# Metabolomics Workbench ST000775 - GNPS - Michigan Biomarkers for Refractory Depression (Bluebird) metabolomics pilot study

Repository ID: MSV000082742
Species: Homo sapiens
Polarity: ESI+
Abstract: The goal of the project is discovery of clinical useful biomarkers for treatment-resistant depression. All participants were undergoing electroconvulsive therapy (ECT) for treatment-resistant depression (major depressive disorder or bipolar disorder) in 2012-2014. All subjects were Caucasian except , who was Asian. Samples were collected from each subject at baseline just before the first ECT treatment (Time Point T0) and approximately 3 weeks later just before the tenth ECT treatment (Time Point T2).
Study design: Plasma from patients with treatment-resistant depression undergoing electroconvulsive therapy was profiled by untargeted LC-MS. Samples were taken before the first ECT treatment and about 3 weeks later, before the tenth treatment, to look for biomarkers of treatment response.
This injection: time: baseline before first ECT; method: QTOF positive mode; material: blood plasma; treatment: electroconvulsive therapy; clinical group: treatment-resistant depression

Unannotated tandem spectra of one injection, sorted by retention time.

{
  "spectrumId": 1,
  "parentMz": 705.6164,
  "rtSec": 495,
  "peak_list": [[59.0629, 100], [184.0713, 23], [369.3473, 17], [453.0995, 15], [629.6334, 13], [647.6478, 35]]
}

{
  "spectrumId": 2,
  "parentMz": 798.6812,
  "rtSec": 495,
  "peak_list": [[184.0738, 6], [217.0187, 4], [250.2529, 4], [264.2684, 16], [411.0487, 9], [600.6082, 10], [605.0673, 4], [618.6152, 41], [636.6353, 5], [739.5616, 7], [780.6632, 100]]
}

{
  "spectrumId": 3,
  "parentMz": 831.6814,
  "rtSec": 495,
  "peak_list": [[184.0721, 7], [265.2726, 2], [632.6238, 5], [633.6292, 3], [650.6345, 4], [651.6396, 13], [668.6561, 6], [669.6520, 24], [773.6316, 5], [813.6505, 3], [813.6799, 7], [824.6487, 2], [825.6689, 3], [831.6876, 100]]
}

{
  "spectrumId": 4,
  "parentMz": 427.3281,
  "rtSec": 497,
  "peak_list": [[118.9247, 2], [162.9463, 18], [180.9668, 2], [184.0726, 3], [222.0193, 4], [233.0119, 2], [240.0355, 1], [264.2662, 11], [344.9937, 1], [368.4054, 2], [383.1481, 2], [406.3281, 2], [418.3197, 23], [427.3268, 100]]
}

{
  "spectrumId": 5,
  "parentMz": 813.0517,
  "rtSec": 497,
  "peak_list": [[184.0735, 100], [185.0836, 6], [614.6302, 7], [632.6023, 3], [650.6395, 6], [654.6159, 7], [787.6522, 5], [787.6885, 5], [788.5984, 5], [788.6618, 9], [794.6564, 5], [809.6503, 10], [810.6307, 6]]
}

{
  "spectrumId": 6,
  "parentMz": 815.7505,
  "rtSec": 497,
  "peak_list": [[86.0983, 4], [125.0010, 10], [184.0740, 100], [184.8510, 5], [184.9638, 8], [185.0692, 7], [185.1700, 5], [797.6879, 28], [813.0882, 16]]
}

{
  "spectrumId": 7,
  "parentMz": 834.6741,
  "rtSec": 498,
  "peak_list": [[184.0730, 2], [361.2794, 1], [392.3892, 1], [518.8605, 1], [614.6238, 5], [632.6359, 6], [693.6214, 2], [768.5524, 1], [776.6511, 6], [794.5792, 2], [805.1389, 6], [805.6342, 1], [815.6810, 1], [834.6727, 100]]
}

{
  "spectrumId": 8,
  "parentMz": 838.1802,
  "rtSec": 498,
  "peak_list": [[654.6144, 67], [655.6200, 42], [778.6066, 100], [779.6113, 94], [838.1822, 15]]
}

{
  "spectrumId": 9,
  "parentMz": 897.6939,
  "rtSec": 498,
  "peak_list": [[654.6126, 4], [778.6079, 14], [837.6816, 100], [897.6896, 20]]
}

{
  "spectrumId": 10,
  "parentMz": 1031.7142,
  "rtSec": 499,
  "peak_list": [[654.6163, 4], [778.6082, 13], [837.6813, 100], [1031.7070, 19]]
}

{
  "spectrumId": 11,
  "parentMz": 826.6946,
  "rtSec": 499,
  "peak_list": [[184.0738, 30], [654.6140, 17], [778.6081, 34], [779.6132, 4], [815.7009, 100], [816.7029, 12]]
}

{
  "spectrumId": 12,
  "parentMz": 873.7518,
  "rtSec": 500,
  "peak_list": [[184.0742, 18], [815.6977, 100], [873.7519, 13]]
}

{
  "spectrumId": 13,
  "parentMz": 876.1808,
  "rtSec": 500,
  "peak_list": [[184.0734, 53], [654.6223, 5], [778.6254, 4], [779.6122, 7], [815.7122, 10], [816.6199, 8], [816.7010, 7], [817.7039, 100], [818.6984, 9], [837.6813, 31], [838.6903, 17], [845.6666, 6], [846.1604, 26], [876.1779, 69]]
}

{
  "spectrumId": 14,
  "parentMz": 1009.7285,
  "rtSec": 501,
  "peak_list": [[184.0735, 14], [815.6996, 100], [1009.7272, 24]]
}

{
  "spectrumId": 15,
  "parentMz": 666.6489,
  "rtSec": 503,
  "peak_list": [[59.0628, 5], [262.2514, 2], [300.2906, 1], [311.2935, 1], [337.2706, 2], [369.3481, 7], [407.3106, 2], [551.5061, 1], [606.9967, 1], [607.5681, 3], [630.6110, 3], [631.5598, 15], [648.6271, 21], [666.6429, 100]]
}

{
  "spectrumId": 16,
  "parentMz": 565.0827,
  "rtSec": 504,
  "peak_list": [[116.9681, 3], [195.0361, 26], [268.9509, 3], [310.9975, 4], [329.0067, 11], [353.0440, 4], [371.0548, 100], [565.0851, 9]]
}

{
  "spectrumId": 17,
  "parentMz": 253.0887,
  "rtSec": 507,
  "peak_list": [[59.0637, 46], [114.9523, 3], [116.9691, 77], [134.9792, 7], [195.0373, 100], [253.0902, 11]]
}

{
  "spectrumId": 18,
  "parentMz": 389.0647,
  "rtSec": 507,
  "peak_list": [[116.9689, 28], [134.9788, 4], [195.0368, 100], [371.0557, 19], [389.0658, 7]]
}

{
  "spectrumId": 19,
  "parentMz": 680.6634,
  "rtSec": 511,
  "peak_list": [[59.0631, 21], [264.2685, 3], [381.3006, 2], [409.3304, 3], [495.2627, 3], [547.4688, 2], [551.3269, 4], [575.5014, 1], [604.6016, 7], [607.3892, 5], [622.6153, 2], [662.6410, 1], [663.4503, 13], [680.6642, 100]]
}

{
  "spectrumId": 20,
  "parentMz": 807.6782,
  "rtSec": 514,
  "peak_list": [[59.0628, 5], [184.0724, 6], [430.3320, 5], [431.3336, 2], [508.3965, 2], [533.4207, 2], [534.4279, 5], [745.5204, 3], [747.5930, 23], [748.5029, 4], [748.5605, 6], [790.6353, 4], [790.6826, 5], [807.6746, 100]]
}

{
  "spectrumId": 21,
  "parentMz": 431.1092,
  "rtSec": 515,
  "peak_list": [[116.9688, 15], [134.9802, 4], [195.0366, 61], [237.0831, 100], [431.1144, 8]]
}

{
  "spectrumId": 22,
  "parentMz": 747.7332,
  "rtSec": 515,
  "peak_list": [[262.2531, 7], [264.2684, 19], [282.2820, 4], [369.3522, 9], [370.3543, 5], [431.3369, 4], [612.5977, 4], [630.6137, 100], [648.6242, 22], [747.7242, 19]]
}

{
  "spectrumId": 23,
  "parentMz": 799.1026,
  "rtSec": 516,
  "peak_list": [[217.0175, 66], [393.0366, 4], [411.0456, 100], [587.0568, 8], [605.0723, 40], [799.0957, 16]]
}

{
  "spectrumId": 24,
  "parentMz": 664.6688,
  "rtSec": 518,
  "peak_list": [[59.0629, 14], [278.2861, 2], [279.2866, 2], [365.3009, 1], [369.3542, 3], [370.3623, 3], [495.2655, 1], [552.3362, 1], [606.6108, 1], [608.3909, 1], [628.6296, 2], [629.5400, 3], [646.6362, 13], [664.6671, 100]]
}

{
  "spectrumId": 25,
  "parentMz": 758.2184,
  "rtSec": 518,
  "peak_list": [[147.0653, 2], [184.0729, 6], [207.0315, 2], [221.0844, 4], [267.0000, 1], [281.0511, 18], [299.0598, 2], [326.9724, 1], [341.0174, 10], [355.0716, 6], [415.0337, 7], [429.0887, 11], [503.1062, 14], [758.2212, 100]]
}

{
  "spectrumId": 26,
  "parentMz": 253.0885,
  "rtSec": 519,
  "peak_list": [[59.0637, 45], [88.9374, 4], [116.9688, 76], [134.9794, 6], [152.9908, 3], [195.0372, 100]]
}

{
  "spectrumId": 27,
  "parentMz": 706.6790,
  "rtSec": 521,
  "peak_list": [[59.0629, 13], [262.2518, 1], [407.3148, 4], [409.3316, 5], [411.3464, 1], [433.3347, 1], [435.3518, 2], [547.4720, 2], [573.4821, 1], [601.5137, 4], [607.6220, 3], [630.6165, 4], [648.6144, 1], [706.6774, 100]]
}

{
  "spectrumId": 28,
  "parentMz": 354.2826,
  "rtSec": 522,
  "peak_list": [[59.0509, 6], [59.0638, 3], [103.0753, 47], [148.9140, 3], [163.1349, 3], [175.1324, 40], [195.0306, 4], [233.9884, 14], [273.2595, 4], [294.0108, 9], [312.2947, 9], [319.2646, 5], [337.1923, 7], [354.2843, 100]]
}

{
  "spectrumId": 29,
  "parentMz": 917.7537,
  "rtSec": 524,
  "peak_list": [[237.0836, 3], [575.5128, 3], [723.5395, 7], [723.6038, 4], [822.4583, 8], [822.4828, 5], [832.6163, 4], [835.6494, 5], [840.4839, 4], [852.5483, 4], [857.6018, 4], [857.6368, 4], [882.5771, 3], [917.7446, 100]]
}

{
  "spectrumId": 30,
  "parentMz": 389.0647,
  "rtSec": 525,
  "peak_list": [[116.9680, 28], [134.9784, 5], [195.0360, 100], [371.0536, 21], [389.0628, 7]]
}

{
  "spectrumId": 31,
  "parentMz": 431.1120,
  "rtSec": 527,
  "peak_list": [[116.9677, 17], [195.0350, 70], [237.0826, 100], [431.1134, 8]]
}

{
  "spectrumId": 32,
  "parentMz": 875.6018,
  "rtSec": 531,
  "peak_list": [[116.9685, 3], [184.0743, 2], [195.0357, 53], [196.0419, 6], [576.5046, 2], [602.5379, 2], [771.5629, 2], [815.3933, 2], [872.8326, 2], [875.6122, 100]]
}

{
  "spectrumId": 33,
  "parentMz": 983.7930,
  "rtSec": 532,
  "peak_list": [[429.3712, 69], [429.4024, 6], [445.3720, 100], [503.4303, 15], [701.5415, 8], [789.6048, 9], [789.6373, 8], [898.6967, 8], [901.6671, 17], [923.5566, 8], [923.5956, 11], [925.7808, 7], [948.7678, 9], [965.7789, 9]]
}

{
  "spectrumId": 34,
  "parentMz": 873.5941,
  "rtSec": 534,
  "peak_list": [[59.0625, 3], [116.9685, 4], [184.0737, 33], [185.0761, 6], [195.0358, 86], [253.0890, 5], [254.0910, 3], [576.5114, 4], [602.5043, 3], [813.4503, 3], [813.5788, 3], [815.7048, 6], [856.7548, 3], [873.5969, 100]]
}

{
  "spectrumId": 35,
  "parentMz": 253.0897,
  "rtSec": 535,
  "peak_list": [[59.0631, 41], [116.9684, 75], [134.9788, 6], [195.0363, 100], [253.0900, 10]]
}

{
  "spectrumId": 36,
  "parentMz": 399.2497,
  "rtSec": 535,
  "peak_list": [[59.0649, 5], [199.0679, 6], [199.0801, 5], [214.9512, 9], [217.0143, 10], [256.9644, 40], [279.0351, 7], [279.1271, 5], [299.1536, 14], [319.1928, 6], [338.9658, 100], [339.0539, 4], [381.3140, 12], [399.2460, 76]]
}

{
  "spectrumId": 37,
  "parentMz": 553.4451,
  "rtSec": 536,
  "peak_list": [[177.1735, 22], [195.0354, 39], [209.1303, 41], [211.1403, 25], [264.2680, 37], [265.2991, 18], [335.2820, 41], [335.3130, 41], [345.2631, 52], [415.3141, 46], [493.0397, 100], [535.4684, 59], [535.5222, 91], [536.6191, 39]]
}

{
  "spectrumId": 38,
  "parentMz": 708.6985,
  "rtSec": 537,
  "peak_list": [[59.0633, 31], [264.2678, 3], [409.3285, 7], [411.3469, 5], [435.3456, 5], [437.3609, 4], [547.4718, 1], [575.5006, 9], [603.5309, 2], [614.6268, 1], [632.6282, 11], [650.6445, 3], [706.4232, 2], [708.6926, 100]]
}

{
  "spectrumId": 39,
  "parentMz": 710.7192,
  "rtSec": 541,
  "peak_list": [[59.0625, 100], [383.3597, 13], [410.3271, 26], [412.3491, 16], [413.3481, 13], [436.3504, 21], [437.3378, 13], [437.3578, 23], [439.3664, 15], [464.3878, 13], [550.5019, 17], [551.4891, 18], [605.5314, 14], [634.6420, 25]]
}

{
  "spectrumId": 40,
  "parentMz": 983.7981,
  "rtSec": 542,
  "peak_list": [[289.2910, 4], [307.3010, 3], [429.3756, 20], [445.3673, 97], [485.4203, 4], [503.4211, 8], [789.5887, 7], [983.7966, 100]]
}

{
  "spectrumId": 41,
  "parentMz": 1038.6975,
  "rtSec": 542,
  "peak_list": [[195.0380, 72], [310.3135, 21], [311.3163, 9], [371.0555, 79], [389.0638, 100], [429.3792, 17], [445.3766, 24], [614.5519, 9], [753.5837, 8], [978.5509, 9], [985.7480, 25], [1021.7804, 9], [1021.8345, 30], [1038.6899, 39]]
}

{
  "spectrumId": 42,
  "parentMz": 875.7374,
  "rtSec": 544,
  "peak_list": [[59.0632, 5], [184.0736, 1], [195.0368, 5], [196.0381, 1], [576.5077, 1], [602.5159, 1], [790.5659, 1], [815.6556, 1], [816.5974, 1], [817.6923, 1], [824.4852, 1], [840.6804, 1], [840.7228, 1], [875.7353, 100]]
}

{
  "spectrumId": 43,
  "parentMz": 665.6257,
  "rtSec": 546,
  "peak_list": [[264.2679, 3], [278.2841, 23], [279.2879, 19], [296.2949, 3], [629.6423, 10], [647.6520, 100]]
}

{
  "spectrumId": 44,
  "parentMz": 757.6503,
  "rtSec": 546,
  "peak_list": [[59.0627, 5], [184.0739, 7], [613.8680, 2], [672.6360, 1], [675.6428, 21], [675.6834, 1], [697.4823, 1], [697.6519, 4], [699.5804, 1], [699.5973, 1], [740.5938, 3], [740.6492, 1], [755.2156, 2], [757.6434, 100]]
}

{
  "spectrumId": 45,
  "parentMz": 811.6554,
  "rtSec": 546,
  "peak_list": [[59.0628, 2], [184.0738, 16], [551.4878, 2], [628.5802, 1], [750.6344, 1], [751.6032, 3], [751.6317, 6], [752.5382, 1], [753.3577, 1], [769.6498, 1], [794.5812, 2], [794.6789, 2], [809.0223, 4], [811.6504, 100]]
}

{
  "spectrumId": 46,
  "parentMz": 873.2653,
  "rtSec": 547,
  "peak_list": [[59.0633, 4], [116.9675, 1], [184.0738, 3], [195.0349, 17], [195.0598, 1], [575.4697, 1], [589.4601, 2], [613.4781, 1], [785.6045, 1], [856.7289, 1], [870.8709, 1], [870.9167, 1], [873.2606, 100]]
}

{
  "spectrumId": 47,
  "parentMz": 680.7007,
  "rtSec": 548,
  "peak_list": [[59.0631, 6], [367.3354, 11], [369.3507, 76], [439.2047, 8], [495.2639, 20], [551.3282, 25], [565.5237, 4], [607.3936, 37], [621.0374, 3], [645.5557, 23], [662.6754, 4], [663.4496, 100], [663.5709, 3], [680.6976, 48]]
}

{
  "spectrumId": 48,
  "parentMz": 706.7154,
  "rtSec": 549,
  "peak_list": [[59.0617, 8], [184.0747, 6], [339.2896, 4], [367.3324, 3], [369.3484, 19], [384.3326, 4], [385.3380, 6], [407.3442, 5], [648.6770, 3], [671.5913, 20], [676.4860, 3], [689.4341, 3], [689.7227, 8], [706.7133, 100]]
}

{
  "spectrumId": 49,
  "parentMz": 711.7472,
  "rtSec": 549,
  "peak_list": [[59.0630, 100], [60.0653, 9], [264.2682, 8], [368.3415, 4], [370.3568, 4], [439.3885, 4], [466.4054, 7], [624.6490, 8], [635.6589, 14], [648.6530, 6], [652.6550, 10], [653.6396, 12], [653.6660, 14], [676.4884, 5]]
}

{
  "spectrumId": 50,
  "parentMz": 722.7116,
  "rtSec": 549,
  "peak_list": [[59.0629, 13], [264.2660, 1], [369.3498, 2], [423.3444, 1], [425.3619, 2], [589.5224, 1], [623.6404, 1], [623.6646, 1], [646.6489, 5], [664.6537, 1], [704.6829, 1], [705.5145, 2], [720.3922, 1], [722.7108, 100]]
}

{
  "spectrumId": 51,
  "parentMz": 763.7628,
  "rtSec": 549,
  "peak_list": [[184.0739, 3], [264.2675, 15], [278.2825, 5], [628.6356, 10], [646.6436, 100], [664.6583, 23], [763.7595, 17]]
}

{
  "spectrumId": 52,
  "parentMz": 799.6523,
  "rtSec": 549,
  "peak_list": [[184.0731, 7], [217.0182, 20], [218.0192, 3], [411.0457, 31], [412.0407, 5], [412.0569, 4], [501.3797, 3], [574.4851, 3], [575.4830, 3], [576.5002, 5], [605.0629, 5], [605.0863, 3], [606.0807, 4], [799.6502, 100]]
}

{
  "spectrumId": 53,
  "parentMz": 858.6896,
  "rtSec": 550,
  "peak_list": [[116.9685, 2], [184.0755, 5], [195.0359, 40], [585.4607, 1], [646.6403, 2], [775.5477, 3], [793.5505, 4], [841.6926, 2], [858.6970, 100]]
}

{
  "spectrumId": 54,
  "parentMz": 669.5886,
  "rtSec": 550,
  "peak_list": [[59.0620, 8], [195.0370, 4], [217.0241, 2], [279.1157, 2], [301.1727, 3], [369.3403, 3], [634.5657, 3], [651.6805, 3], [669.5850, 100]]
}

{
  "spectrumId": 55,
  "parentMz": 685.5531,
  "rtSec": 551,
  "peak_list": [[369.3543, 14], [384.3292, 7], [411.3444, 40], [412.3510, 55], [439.3809, 25], [440.3787, 42], [467.4098, 24], [468.4139, 54], [496.4455, 18], [523.4707, 8], [524.4759, 33], [551.4999, 6], [552.5063, 34], [685.5593, 100]]
}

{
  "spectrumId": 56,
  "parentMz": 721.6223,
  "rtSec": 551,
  "peak_list": [[59.0631, 11], [184.0704, 3], [268.2963, 5], [365.3194, 11], [365.3521, 4], [369.3536, 5], [397.2839, 4], [451.2183, 22], [580.5400, 10], [604.6432, 10], [622.6540, 52], [634.6334, 4], [686.6144, 5], [721.6120, 100]]
}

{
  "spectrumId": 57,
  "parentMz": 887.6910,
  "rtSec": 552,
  "peak_list": [[195.0347, 9], [575.5060, 12], [576.5059, 22], [587.4593, 8], [588.4709, 13], [589.4816, 16], [590.4880, 36], [600.5063, 15], [602.5245, 8], [613.4821, 8], [614.4861, 20], [616.5016, 9], [852.7217, 8], [870.7189, 100]]
}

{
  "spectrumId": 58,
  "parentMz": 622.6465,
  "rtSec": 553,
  "peak_list": [[195.0353, 2], [254.2876, 2], [264.2674, 1], [268.3008, 22], [286.3083, 4], [329.0015, 1], [354.3743, 8], [371.0564, 8], [565.0688, 1], [604.6350, 30], [604.6910, 1], [605.5985, 3], [622.6445, 100]]
}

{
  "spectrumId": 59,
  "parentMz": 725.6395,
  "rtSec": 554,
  "peak_list": [[59.0631, 17], [195.0345, 1], [369.3553, 1], [370.3647, 1], [452.3895, 1], [531.2799, 1], [542.4864, 2], [621.0319, 1], [666.4868, 1], [707.6638, 1], [708.5088, 1], [708.6341, 1], [725.6389, 100]]
}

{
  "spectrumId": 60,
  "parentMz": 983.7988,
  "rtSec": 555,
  "peak_list": [[417.3730, 3], [429.3716, 85], [445.3670, 65], [446.3729, 3], [503.4245, 7], [789.6138, 4], [983.7916, 100]]
}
